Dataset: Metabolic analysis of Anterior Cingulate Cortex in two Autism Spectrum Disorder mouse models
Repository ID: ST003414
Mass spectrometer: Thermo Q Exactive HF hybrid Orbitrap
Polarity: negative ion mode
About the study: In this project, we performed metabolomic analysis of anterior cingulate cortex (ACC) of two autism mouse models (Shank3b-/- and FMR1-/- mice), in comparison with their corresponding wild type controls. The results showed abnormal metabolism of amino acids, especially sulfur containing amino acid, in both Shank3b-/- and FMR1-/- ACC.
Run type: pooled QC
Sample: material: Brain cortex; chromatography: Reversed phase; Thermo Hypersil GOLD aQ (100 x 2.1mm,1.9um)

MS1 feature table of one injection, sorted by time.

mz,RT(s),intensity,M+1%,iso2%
738.7562,32,1.0e5,-,-
595.8894,32,9.8e4,-,-
734.7589,32,9.3e4,-,-
885.7248,32,9.0e4,-,-
584.8435,32,8.2e4,-,-
771.7445,32,7.9e4,-,-
767.7496,32,7.9e4,-,-
585.8413,32,7.1e4,-,-
558.7964,32,6.8e4,-,-
753.7733,32,6.8e4,-,-
718.8325,32,6.8e4,-,-
527.8564,32,5.5e4,-,-
864.7521,32,5.3e4,-,-
528.8770,32,2.9e5,-,-
549.8296,32,1.6e5,-,-
743.8330,32,1.5e5,-,-
566.8719,32,1.2e5,-,-
639.7703,32,1.2e5,-,-
879.7837,32,1.1e5,-,-
551.8260,32,1.1e5,-,-
729.8156,32,9.3e4,-,-
677.8041,32,7.9e4,-,-
604.8047,32,5.2e4,-,-
563.8442,33,2.8e5,-,-
797.7781,33,2.0e5,-,-
800.7729,33,1.1e5,-,-
841.7855,33,1.1e5,-,-
523.8293,33,9.2e4,53,25
522.8312,33,8.2e4,-,-
662.7188,33,7.5e4,64,-
551.8790,33,6.8e4,-,-
785.7580,33,6.6e4,-,-
703.8182,33,5.9e4,-,-
562.8449,33,5.7e4,-,-
827.7697,33,5.6e4,-,-
681.7817,33,5.3e4,-,-
682.7794,33,5.3e4,-,-
646.8466,33,4.8e4,-,-
782.7639,33,4.8e4,-,-
552.8233,33,4.3e4,55,-
640.7678,33,4.0e4,-,-
521.8322,33,3.6e4,-,-
645.8480,33,3.5e4,-,-
699.7919,33,3.5e4,-,-
722.8490,33,3.0e4,-,-
594.8893,33,2.5e4,-,-
763.7872,33,2.2e4,72,-
604.7474,33,2.2e4,-,-
543.7819,33,2.1e4,-,-
533.1748,62,3.6e4,25,6
511.8483,64,2.9e4,-,-
512.8461,65,3.4e4,39,11
539.8416,65,4.0e4,-,-
540.8394,66,6.8e4,-,-
541.8373,66,5.3e4,55,25
699.9996,66,3.7e4,46,14
664.0940,66,3.5e4,45,17
553.9849,66,2.9e4,-,-
663.0957,66,2.2e4,-,-
631.0586,66,1.4e5,24,12
607.9498,66,6.1e4,-,-
608.9474,66,5.6e4,56,-
581.9383,66,3.3e4,36,-
643.8550,66,3.3e4,-,-
630.0629,66,3.3e4,-,-
606.9519,66,3.2e4,-,-
644.8532,66,2.9e4,58,-
699.0010,66,2.8e4,-,-
552.9890,66,2.4e4,-,-
573.0139,66,2.3e4,-,-
580.9401,66,2.2e4,-,-
552.0303,66,2.5e5,-,-
553.0276,66,1.6e5,24,13
656.6581,66,1.2e5,49,-
587.9356,66,8.7e4,-,-
552.8031,66,5.1e4,-,-
553.8009,66,4.6e4,-,-
554.7987,66,2.9e4,53,21
644.0788,66,2.3e4,-,-
579.0287,66,2.3e5,18,5
586.9371,66,1.2e5,-,-
567.0679,66,9.0e4,17,-
645.0744,66,8.3e4,27,12
639.1115,66,7.3e4,28,14
595.1536,66,7.3e4,46,-
588.9332,66,5.9e4,21,12
830.2198,66,5.2e4,61,-
615.0938,66,4.4e4,24,-
551.8055,66,4.0e4,-,-
535.6480,66,3.8e4,40,-
575.6313,66,3.6e4,43,-
635.9474,66,2.4e4,41,-
613.0479,66,2.3e4,26,-
749.1930,66,2.2e4,57,-
524.0350,67,3.6e4,-,-
514.1260,67,2.9e4,-,-
509.0205,67,2.9e4,-,-
706.9203,67,2.2e4,-,-
523.0361,67,5.0e4,-,-
671.9331,67,3.1e4,51,34
576.8744,67,2.7e4,-,-
670.9355,67,2.6e4,-,-
594.8537,67,2.3e4,-,-
507.9689,67,1.3e5,-,-
578.9034,67,1.2e5,28,6
577.9052,67,7.2e4,-,-
535.0507,67,5.9e4,30,-
653.9556,67,3.4e4,-,-
534.0529,67,3.0e4,-,-
669.9376,67,2.4e4,-,-
577.8745,67,2.4e4,-,-
506.9704,68,1.9e5,-,-
508.9662,68,8.1e4,19,13
654.9554,68,2.9e4,-,-
633.0260,68,2.8e4,-,-
718.0079,68,2.3e4,41,36
627.9766,68,2.2e4,36,33
753.9527,68,2.2e4,41,-
540.0300,68,2.1e4,-,-
569.9583,68,2.1e4,-,-
521.9849,68,1.1e5,14,-
563.1151,68,8.7e4,18,-
625.1889,68,5.1e4,25,-
503.9680,68,3.9e4,20,-
581.0569,68,3.8e4,48,-
580.0588,68,3.3e4,-,-
666.0384,68,2.5e4,-,-
536.9810,68,2.3e4,-,-
503.9854,68,1.2e5,20,-
502.9875,68,3.9e4,-,-
587.9690,68,3.2e4,-,-
686.9461,68,2.3e4,-,-
535.1204,68,2.2e4,-,-
705.1558,68,2.2e4,-,-
549.0653,69,7.8e4,-,-
715.0790,69,5.4e4,-,-
676.8837,69,5.1e4,-,-
579.0745,69,3.9e4,-,-
680.8962,69,2.8e4,-,-
610.9491,69,2.3e4,-,-
523.8941,69,2.3e4,-,-
519.8417,69,1.9e5,-,-
609.8737,69,1.5e5,-,-
546.8750,69,1.3e5,-,-
541.0374,69,1.0e5,-,-
511.8969,69,9.9e4,-,-
548.9831,69,9.5e4,-,-
518.8444,69,9.1e4,-,-
631.8554,69,9.0e4,-,-
576.0113,69,8.2e4,-,-
608.8764,69,6.8e4,-,-
511.0257,69,6.0e4,-,-
590.0210,69,5.7e4,-,-
546.9589,69,4.2e4,-,-
621.0048,69,3.7e4,-,-
514.9172,70,2.7e5,-,-
533.9212,70,2.4e5,48,-
591.8609,70,2.4e5,-,-
612.8949,70,2.4e5,-,-
596.9185,70,2.2e5,-,-
575.8864,70,2.2e5,-,-
522.8621,70,2.1e5,-,-
512.8451,70,1.5e5,-,-
605.7360,70,1.5e5,-,-
507.0059,70,1.5e5,-,-
589.7623,70,1.5e5,-,-
536.0714,70,1.3e5,-,-
541.8236,70,1.2e5,-,-
604.8656,70,1.2e5,-,-
567.7799,70,1.2e5,-,-
719.0602,70,1.0e5,-,-
626.9651,70,9.9e4,-,-
694.8963,70,9.8e4,-,-
570.9553,70,9.6e4,-,-
574.9387,70,8.7e4,-,-
610.8225,70,8.2e4,-,-
639.8010,70,7.1e4,-,-
591.9883,70,7.0e4,-,-
651.8821,70,6.7e4,-,-
668.9364,70,6.4e4,-,-
661.7831,70,6.4e4,-,-
630.8873,70,6.4e4,-,-
737.9391,70,5.7e4,-,-
549.9270,70,5.5e4,-,-
568.8588,70,5.4e4,-,-
753.9142,70,5.2e4,-,-
562.8492,70,5.0e4,-,-
605.9450,70,4.5e4,-,-
520.8387,70,4.4e4,-,-
520.0026,70,3.7e4,-,-
595.9519,70,2.9e5,-,-
621.0822,70,2.3e5,24,-
565.8681,70,2.3e5,-,-
711.8206,70,2.1e5,-,-
617.9331,70,2.1e5,-,-
633.9078,70,2.1e5,36,-
527.9117,70,1.9e5,-,-
647.8720,70,1.9e5,-,-
544.8444,70,1.9e5,-,-
669.8550,70,1.8e5,-,-
